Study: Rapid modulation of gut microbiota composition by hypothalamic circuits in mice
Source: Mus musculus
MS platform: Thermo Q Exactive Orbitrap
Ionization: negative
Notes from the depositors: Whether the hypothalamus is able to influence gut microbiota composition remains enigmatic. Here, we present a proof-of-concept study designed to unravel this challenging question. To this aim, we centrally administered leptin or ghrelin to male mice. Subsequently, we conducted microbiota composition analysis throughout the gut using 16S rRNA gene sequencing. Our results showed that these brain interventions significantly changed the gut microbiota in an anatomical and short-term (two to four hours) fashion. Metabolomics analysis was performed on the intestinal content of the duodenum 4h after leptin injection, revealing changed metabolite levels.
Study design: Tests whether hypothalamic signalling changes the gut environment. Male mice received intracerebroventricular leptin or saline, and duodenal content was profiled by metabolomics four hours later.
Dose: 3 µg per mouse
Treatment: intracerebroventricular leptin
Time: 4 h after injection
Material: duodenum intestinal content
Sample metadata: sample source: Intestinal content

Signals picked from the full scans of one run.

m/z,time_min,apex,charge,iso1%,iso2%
285.102,14.46,2.3e5,-,-,-
324.168,14.51,6.3e4,-,-,-
82.947,14.51,3.1e4,-,-,-
594.196,14.57,2.6e5,-,-,-
218.036,14.57,2.3e5,-,-,-
228.053,14.57,2.1e5,-,-,-
90.994,14.57,1.4e5,-,-,-
280.036,14.57,1.0e5,-,-,-
255.010,14.57,1.0e5,-,-,-
78.958,14.57,1.0e5,-,-,-
479.118,14.57,8.5e4,-,-,-
91.991,14.57,7.1e4,-,-,-
133.020,14.57,6.1e4,-,-,-
670.815,14.57,6.1e4,-,-,-
272.090,14.57,5.9e4,-,-,-
178.052,14.57,3.7e4,-,-,-
122.987,14.62,2.2e5,-,-,-
274.070,14.62,2.0e5,-,-,-
78.958,14.62,1.1e5,-,-,-
428.121,14.62,6.1e4,-,-,-
507.118,14.62,4.2e4,-,-,-
146.066,14.62,3.6e4,-,-,-
61.990,14.62,3.3e4,-,-,-
245.054,14.67,2.9e5,-,-,-
472.253,14.67,1.0e5,-,-,-
220.033,14.67,6.5e4,-,-,-
78.959,14.67,5.2e4,-,-,-
177.042,14.67,4.2e4,-,-,-
274.023,14.67,3.0e4,-,-,-
91.028,14.73,4.2e5,-,-,-
317.010,14.73,8.8e4,-,-,-
296.982,14.73,7.1e4,-,-,-
357.226,14.73,5.0e4,-,-,-
84.010,14.73,4.5e4,-,-,-
295.228,14.73,3.9e4,-,-,-
167.047,14.73,3.1e4,-,-,-
267.146,14.78,5.8e5,-,-,-
426.272,14.78,9.6e4,-,-,-
364.039,14.78,4.5e4,-,-,-
312.929,14.78,3.0e4,-,-,-
253.131,14.89,5.8e5,-,-,-
316.126,14.89,1.9e5,-,-,-
296.052,14.89,1.7e5,-,-,-
129.977,14.89,1.4e5,-,-,-
320.173,14.89,1.3e5,-,-,-
130.063,14.89,6.5e4,-,-,-
310.932,14.89,4.3e4,-,-,-
90.912,14.89,3.7e4,-,-,-
354.179,14.94,5.8e5,-,-,-
146.967,14.94,4.6e5,-,-,-
372.226,14.94,2.7e5,-,-,-
121.031,14.94,2.2e5,-,-,-
329.220,14.94,1.5e5,-,-,-
182.998,14.94,1.3e5,-,-,-
306.077,14.94,5.4e4,-,-,-
88.005,14.94,5.2e4,-,-,-
188.934,14.94,3.8e4,-,-,-
114.021,14.94,3.6e4,-,-,-
185.058,14.94,3.4e4,-,-,-
243.010,14.94,3.2e4,-,-,-
175.073,14.94,2.6e4,-,-,-
184.074,14.94,2.6e4,-,-,-
455.226,14.99,2.0e5,-,-,-
232.932,14.99,1.2e5,-,-,-
393.215,14.99,9.7e4,-,-,-
348.014,14.99,6.5e4,-,-,-
190.019,14.99,5.6e4,-,-,-
267.953,14.99,4.5e4,-,-,-
220.963,14.99,4.1e4,-,-,-
390.870,14.99,3.7e4,-,-,-
183.056,14.99,3.0e4,-,-,-
98.957,15.05,4.4e5,-,-,-
164.949,15.05,2.9e5,-,-,-
280.026,15.05,2.7e5,-,-,-
377.993,15.05,1.9e5,-,-,-
187.943,15.05,1.3e5,-,-,-
229.938,15.05,7.9e4,-,-,-
91.022,15.05,7.8e4,-,-,-
188.983,15.05,3.8e4,-,-,-
158.047,15.05,2.9e4,-,-,-
216.910,15.10,5.9e5,-,-,-
174.938,15.10,3.0e5,-,-,-
132.869,15.10,2.8e5,-,-,-
314.877,15.10,1.2e5,-,-,-
196.886,15.10,6.1e4,-,-,-
292.167,15.15,3.0e5,-,-,-
181.939,15.15,2.2e5,-,-,-
124.985,15.15,7.4e4,-,-,-
255.030,15.15,5.2e4,-,-,-
90.981,15.21,4.0e5,-,-,-
88.989,15.21,7.6e4,-,-,-
186.930,15.21,6.6e4,-,-,-
154.920,15.21,5.9e4,-,-,-
233.931,15.21,5.0e4,-,-,-
135.972,15.21,4.8e4,-,-,-
249.942,15.21,4.5e4,-,-,-
386.151,15.21,3.8e4,-,-,-
115.016,15.21,3.3e4,-,-,-
118.006,15.21,3.1e4,-,-,-
143.036,15.21,2.8e4,-,-,-
286.188,15.26,2.5e5,1,12,-
91.029,15.26,2.4e5,-,-,-
134.866,15.26,1.9e5,-,-,-
228.983,15.26,8.4e4,-,-,-
91.020,15.26,5.9e4,-,-,-
159.966,15.26,5.6e4,-,-,-
73.971,15.26,3.6e4,-,-,-
248.922,15.31,2.6e5,-,-,-
182.986,15.31,2.4e5,-,-,-
324.168,15.31,1.5e5,-,-,-
175.026,15.31,1.4e5,-,-,-
254.015,15.31,6.5e4,-,-,-
127.053,15.31,3.3e4,-,-,-
185.867,15.31,2.6e4,-,-,-
380.121,15.37,3.6e5,-,-,-
317.126,15.37,2.7e5,-,-,-
346.056,15.37,4.9e4,-,-,-
94.973,15.37,4.6e4,-,-,-
196.055,15.37,3.1e4,-,-,-
484.199,15.42,6.2e4,-,-,-
392.216,15.42,4.7e4,-,-,-
514.283,15.42,4.0e4,-,-,-
144.993,15.42,3.6e4,-,-,-
84.010,15.42,3.2e4,-,-,-
274.023,15.42,2.7e4,-,-,-
68.996,15.47,3.5e5,-,-,-
139.005,15.47,3.6e4,-,-,-
258.182,15.53,8.8e5,1,15,-
140.987,15.53,3.2e5,-,-,-
354.179,15.53,1.4e5,-,-,-
345.215,15.53,1.3e5,-,-,-
315.204,15.53,1.2e5,-,-,-
411.200,15.53,1.1e5,-,-,-
359.230,15.53,1.1e5,-,-,-
157.977,15.53,1.1e5,-,-,-
321.178,15.53,7.5e4,-,-,-
417.175,15.53,7.0e4,-,-,-
125.037,15.53,6.9e4,-,-,-
258.916,15.53,5.6e4,-,-,-
113.050,15.53,5.0e4,-,-,-
216.878,15.53,4.2e4,-,-,-
135.052,15.53,4.1e4,-,-,-
169.063,15.53,4.1e4,-,-,-
217.992,15.53,3.6e4,-,-,-
185.013,15.53,3.5e4,-,-,-
84.991,15.53,3.1e4,-,-,-
130.041,15.53,2.9e4,-,-,-
130.089,15.58,9.2e5,-,-,-
209.067,15.58,3.8e5,-,-,-
116.073,15.58,2.7e5,-,-,-
88.041,15.58,2.2e5,-,-,-
154.059,15.58,8.3e4,-,-,-
160.977,15.58,8.1e4,-,-,-
207.919,15.58,4.8e4,-,-,-
235.927,15.58,3.3e4,-,-,-
163.041,15.58,3.3e4,-,-,-
180.974,15.63,1.1e5,-,-,-
102.958,15.63,8.6e4,-,-,-
164.958,15.63,7.3e4,-,-,-
181.948,15.63,3.8e4,-,-,-
112.025,15.63,3.8e4,-,-,-
130.985,15.63,3.7e4,-,-,-
187.862,15.69,3.6e5,-,-,-
91.029,15.69,2.7e5,-,-,-
189.859,15.69,2.1e5,-,-,-
381.189,15.69,1.6e5,-,-,-
157.013,15.69,1.2e5,-,-,-
444.185,15.69,1.1e5,-,-,-
164.837,15.69,1.0e5,-,-,-
121.945,15.69,6.7e4,-,-,-
226.967,15.69,6.4e4,-,-,-
118.905,15.69,5.1e4,-,-,-
162.984,15.69,4.8e4,-,-,-
114.991,15.69,4.4e4,-,-,-
183.005,15.69,3.6e4,-,-,-
325.239,15.69,3.4e4,-,-,-
124.956,15.69,3.3e4,-,-,-
129.032,15.69,3.2e4,-,-,-
178.052,15.69,2.6e4,-,-,-
158.980,15.74,4.5e5,1,14,-
129.977,15.74,3.0e5,-,-,-
229.005,15.74,9.8e4,-,-,-
214.881,15.74,9.7e4,-,-,-
107.995,15.74,5.5e4,-,-,-
203.084,15.74,3.8e4,-,-,-
82.955,15.74,3.3e4,-,-,-
165.057,15.74,3.1e4,-,-,-
316.126,15.79,3.6e5,-,-,-
102.021,15.79,2.3e5,-,-,-
337.028,15.79,1.8e5,-,-,-
235.954,15.79,1.6e5,-,-,-
90.993,15.79,1.5e5,-,-,-
175.970,15.79,5.6e4,-,-,-
213.125,15.79,5.4e4,-,-,-
248.960,15.79,3.7e4,-,-,-
116.908,15.79,3.4e4,-,-,-
158.848,15.79,2.9e4,-,-,-
340.163,15.85,2.3e5,-,-,-
119.948,15.85,1.4e5,-,-,-
91.015,15.85,1.1e5,-,-,-
180.901,15.85,5.1e4,-,-,-
295.228,15.85,3.5e4,-,-,-
178.978,15.85,3.1e4,-,-,-
91.027,15.90,4.0e5,-,-,-
160.843,15.90,3.7e5,-,-,-
162.840,15.90,3.3e5,-,-,-
230.999,15.90,1.4e5,-,-,-
174.003,15.90,7.6e4,-,-,-
114.021,15.90,4.4e4,-,-,-
82.947,15.90,4.1e4,-,-,-
194.925,15.90,3.7e4,-,-,-
141.032,15.90,3.7e4,-,-,-
190.055,15.90,3.7e4,-,-,-
118.006,15.90,3.3e4,-,-,-
188.934,15.90,2.7e4,-,-,-
68.996,15.95,3.7e5,-,-,-
207.052,15.95,2.2e5,-,-,-
161.047,15.95,1.2e5,-,-,-
94.012,15.95,7.5e4,-,-,-
416.252,15.95,7.0e4,-,-,-
197.964,15.95,6.3e4,-,-,-
177.041,15.95,3.8e4,-,-,-
258.182,16.01,6.7e5,-,-,-
182.998,16.01,1.2e5,-,-,-
229.006,16.01,9.0e4,-,-,-
441.211,16.01,6.4e4,-,-,-
134.001,16.01,3.5e4,-,-,-
257.071,16.06,6.5e5,-,-,-
91.020,16.06,8.2e4,-,-,-
91.991,16.06,7.2e4,-,-,-
246.988,16.06,5.4e4,-,-,-
69.009,16.06,3.7e4,-,-,-
215.140,16.06,2.9e4,-,-,-
184.074,16.06,2.6e4,-,-,-
318.143,16.12,4.6e5,-,-,-
222.050,16.12,4.6e5,-,-,-
226.070,16.12,4.3e5,-,-,-
90.981,16.12,4.2e5,-,-,-
190.040,16.12,2.4e5,-,-,-
340.125,16.12,1.7e5,-,-,-
252.039,16.12,9.2e4,-,-,-
294.990,16.12,8.9e4,-,-,-
253.987,16.12,8.4e4,-,-,-
282.005,16.12,8.2e4,-,-,-
322.152,16.12,7.8e4,-,-,-
268.055,16.12,6.4e4,-,-,-
274.011,16.12,5.8e4,-,-,-
185.058,16.12,4.5e4,-,-,-
274.022,16.12,4.2e4,-,-,-
331.114,16.17,6.1e5,1,10,-
239.040,16.17,3.6e5,1,10,-
155.060,16.17,3.0e5,-,-,-
90.994,16.17,1.5e5,-,-,-
212.022,16.17,1.3e5,-,-,-
162.071,16.17,1.3e5,-,-,-
182.998,16.17,1.2e5,-,-,-
137.037,16.17,1.2e5,-,-,-
162.078,16.17,5.6e4,-,-,-
75.009,16.22,4.9e5,-,-,-
227.141,16.22,4.0e4,-,-,-
307.027,16.22,3.3e4,-,-,-
231.062,16.28,6.1e4,-,-,-
199.110,16.28,4.5e4,-,-,-
120.014,16.28,4.5e4,-,-,-
143.036,16.33,3.5e4,-,-,-
61.989,16.33,3.3e4,-,-,-
129.032,16.38,3.1e4,-,-,-
68.996,16.44,3.2e5,-,-,-
345.215,16.44,2.5e5,-,-,-
219.110,16.49,6.1e5,-,-,-
131.084,16.49,4.6e5,-,-,-
241.092,16.49,4.3e5,-,-,-
533.105,16.49,3.1e5,1,17,-
236.100,16.49,2.4e5,-,-,-
209.082,16.49,1.1e5,-,-,-
251.115,16.49,5.8e4,-,-,-
103.005,16.49,5.5e4,-,-,-
144.993,16.49,4.5e4,-,-,-
258.082,16.54,1.1e5,-,-,-
373.221,16.54,8.5e4,-,-,-
255.010,16.54,7.0e4,-,-,-
139.005,16.54,3.4e4,-,-,-
173.083,16.54,3.3e4,-,-,-
144.925,16.54,2.4e4,-,-,-
386.241,16.60,1.1e5,-,-,-
229.005,16.60,1.0e5,-,-,-
276.139,16.60,9.3e4,-,-,-
96.010,16.60,5.5e4,-,-,-
126.021,16.60,4.6e4,-,-,-
299.096,16.60,4.3e4,-,-,-
73.971,16.60,3.8e4,-,-,-
196.055,16.60,2.8e4,-,-,-
68.996,16.65,3.7e5,-,-,-
218.965,16.65,1.3e5,-,-,-
272.173,16.65,1.1e5,-,-,-
168.079,16.65,7.6e4,-,-,-
90.912,16.65,4.2e4,-,-,-
73.030,16.65,3.5e4,-,-,-
137.047,16.65,3.5e4,-,-,-
255.110,16.71,7.8e5,1,11,-
91.028,16.71,3.7e5,-,-,-
90.981,16.71,3.7e5,-,-,-
573.210,16.71,1.4e5,-,-,-
450.286,16.71,4.2e4,-,-,-
225.100,16.76,6.0e5,-,-,-
187.862,16.76,3.4e5,-,-,-
288.095,16.76,2.8e5,-,-,-
189.859,16.76,2.2e5,-,-,-
248.922,16.76,1.8e5,-,-,-
214.880,16.76,9.8e4,-,-,-
386.114,16.76,9.7e4,-,-,-
315.204,16.76,9.2e4,-,-,-
114.021,16.76,4.5e4,-,-,-
114.991,16.76,4.4e4,-,-,-
378.200,16.76,4.1e4,-,-,-
162.840,16.81,4.0e5,-,-,-
160.843,16.81,3.7e5,-,-,-
90.994,16.81,1.7e5,-,-,-
568.310,16.81,1.6e5,1,32,-
283.105,16.87,1.0e5,-,-,-
338.147,16.87,5.8e4,-,-,-
331.199,16.87,5.5e4,-,-,-
140.037,16.87,5.0e4,-,-,-
243.010,16.87,3.7e4,-,-,-
88.005,16.87,3.7e4,-,-,-
304.236,16.87,3.1e4,-,-,-
666.164,16.87,2.5e4,-,-,-
235.954,16.92,4.7e5,-,-,-
182.983,16.92,1.3e5,-,-,-
573.301,16.92,1.1e5,-,-,-
208.935,16.92,1.1e5,-,-,-
185.013,16.92,9.7e4,-,-,-
291.029,16.92,7.9e4,-,-,-
213.086,16.92,7.9e4,-,-,-
142.983,16.92,6.5e4,-,-,-
104.955,16.92,4.5e4,-,-,-
173.058,16.92,4.3e4,-,-,-
236.954,16.92,3.7e4,-,-,-
401.292,16.92,3.6e4,-,-,-
145.099,16.97,4.1e5,-,-,-
112.042,16.97,4.8e4,-,-,-
237.951,16.97,4.6e4,-,-,-
244.167,17.02,2.7e5,-,-,-
282.121,17.02,8.8e4,-,-,-
125.001,17.02,2.9e4,-,-,-
91.027,17.08,4.5e5,-,-,-
145.951,17.08,3.0e4,-,-,-
225.100,17.13,6.6e5,-,-,-
288.095,17.13,1.2e5,-,-,-
217.992,17.13,4.9e4,-,-,-
203.084,17.13,3.7e4,-,-,-
269.088,17.13,2.9e4,-,-,-
312.132,17.13,2.8e4,-,-,-
255.110,17.18,8.8e5,-,-,-
90.981,17.18,4.3e5,-,-,-
318.106,17.18,2.3e5,-,-,-
226.065,17.18,4.6e4,-,-,-
88.989,17.18,4.3e4,-,-,-
232.932,17.24,8.0e4,-,-,-
343.199,17.24,5.3e4,-,-,-
141.032,17.24,4.0e4,-,-,-
265.951,17.24,3.0e4,-,-,-
164.949,17.29,5.6e4,-,-,-
400.279,17.29,3.8e4,-,-,-
210.932,17.29,3.5e4,-,-,-
84.944,17.34,4.0e4,-,-,-
131.084,17.34,3.5e4,-,-,-
190.019,17.40,2.8e4,-,-,-
229.156,17.40,2.5e4,-,-,-
115.041,17.45,5.2e4,-,-,-
126.021,17.45,4.1e4,-,-,-
248.078,17.45,3.8e4,-,-,-
245.054,17.45,3.7e4,-,-,-
166.834,17.45,2.4e4,-,-,-
187.099,17.50,5.4e4,-,-,-
137.047,17.50,3.9e4,-,-,-
69.009,17.50,3.5e4,-,-,-
282.121,17.56,2.4e5,-,-,-
83.026,17.56,1.2e5,-,-,-
192.068,17.56,5.9e4,-,-,-
113.026,17.56,4.8e4,-,-,-
82.947,17.56,4.4e4,-,-,-
118.024,17.56,4.2e4,-,-,-
134.051,17.56,3.3e4,-,-,-
228.999,17.61,2.0e5,-,-,-
182.997,17.67,1.4e5,-,-,-
112.042,17.67,4.8e4,-,-,-
268.105,17.72,4.3e5,-,-,-
211.084,17.72,3.6e5,-,-,-
274.079,17.72,1.0e5,-,-,-
331.101,17.72,9.8e4,-,-,-
257.819,17.72,6.9e4,-,-,-
233.930,17.72,3.2e4,-,-,-
148.045,17.77,7.1e5,-,-,-
209.067,17.77,6.3e5,-,-,-
88.041,17.77,5.0e5,-,-,-
241.095,17.77,4.0e5,1,13,-
116.073,17.77,2.7e5,-,-,-
248.922,17.77,1.9e5,-,-,-
74.025,17.77,1.9e5,-,-,-
